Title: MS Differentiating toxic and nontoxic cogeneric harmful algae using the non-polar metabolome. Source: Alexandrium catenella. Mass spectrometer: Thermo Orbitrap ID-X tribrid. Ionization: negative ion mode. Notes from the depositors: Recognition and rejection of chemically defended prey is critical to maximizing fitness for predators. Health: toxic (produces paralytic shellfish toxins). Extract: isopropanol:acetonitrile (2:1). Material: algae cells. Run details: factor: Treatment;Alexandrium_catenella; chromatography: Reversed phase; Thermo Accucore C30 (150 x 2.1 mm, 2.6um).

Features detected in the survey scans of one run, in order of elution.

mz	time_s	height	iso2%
813.353	88	1.1e5	-
323.168	89	1.8e5	-
197.808	89	1.2e5	-
508.314	89	8.9e4	-
478.272	90	4.7e5	-
547.269	90	3.1e5	-
574.286	90	1.2e5	-
1011.536	90	9.3e4	-
180.989	90	8.0e4	-
671.274	90	4.5e5	-
536.234	90	1.2e5	-
1206.701	90	9.9e4	-
620.312	90	8.6e4	-
451.002	90	8.0e4	-
376.249	91	1.1e5	-
721.365	91	1.1e5	-
312.168	91	1.0e5	-
233.155	91	9.9e4	-
619.019	91	8.9e4	-
289.181	91	4.7e5	-
549.266	91	1.1e5	-
671.673	91	9.9e4	-
580.349	92	2.9e5	-
556.348	92	1.1e5	-
823.467	93	3.5e5	-
420.229	93	3.2e5	-
1055.045	93	2.4e5	66
672.277	93	1.8e5	-
1053.047	93	1.6e5	-
379.156	93	1.6e5	-
511.292	93	1.2e5	-
671.200	93	1.1e5	-
688.425	93	9.5e4	-
490.243	93	2.1e5	-
1018.632	93	1.9e5	-
422.255	93	1.8e5	-
173.435	93	1.3e5	-
401.254	93	1.2e5	-
639.173	93	1.1e5	-
290.185	93	9.7e4	-
1233.840	93	8.0e4	-
291.161	93	7.9e4	-
671.349	94	3.2e5	-
751.406	94	1.0e5	-
320.998	94	7.8e4	-
1002.083	94	4.4e5	-
496.306	94	3.5e5	36
920.003	94	1.0e5	-
182.988	94	9.0e4	-
383.280	94	9.0e4	-
636.291	94	8.8e4	-
505.011	95	9.9e4	-
387.026	95	9.9e4	-
405.228	95	9.4e4	-
448.063	95	9.3e4	-
786.520	95	9.1e4	-
560.343	95	8.5e4	-
337.058	95	8.2e4	-
574.320	95	3.7e5	-
509.342	95	1.0e5	-
1000.086	95	9.3e4	-
485.005	95	8.2e4	-
343.227	96	3.0e5	-
479.212	96	1.5e5	-
341.212	96	1.2e5	-
620.313	96	8.9e4	-
368.998	96	8.4e4	-
353.200	97	3.6e5	-
1067.701	97	1.4e5	-
1051.707	98	2.0e5	44
383.223	98	1.6e5	-
467.014	98	7.7e4	-
337.184	99	1.1e5	-
418.996	99	8.7e4	-
707.344	99	4.0e5	-
421.227	99	2.7e5	-
546.345	99	2.5e5	-
736.323	100	9.7e4	-
566.354	100	3.1e5	-
466.295	100	1.5e5	-
587.013	100	9.6e4	-
401.005	100	8.8e4	-
194.989	100	8.6e4	-
440.998	100	8.3e4	-
397.227	101	1.8e5	-
618.960	101	1.7e5	-
771.381	101	1.4e5	-
249.150	101	1.2e5	-
391.001	101	1.2e5	-
861.410	101	1.1e5	-
601.029	101	9.9e4	-
609.373	101	2.9e5	-
563.256	101	2.3e5	-
397.238	101	1.9e5	-
612.330	101	1.8e5	-
273.017	101	8.7e4	-
578.248	101	8.1e4	-
182.988	101	8.0e4	-
546.345	102	3.3e5	-
411.254	102	1.1e5	-
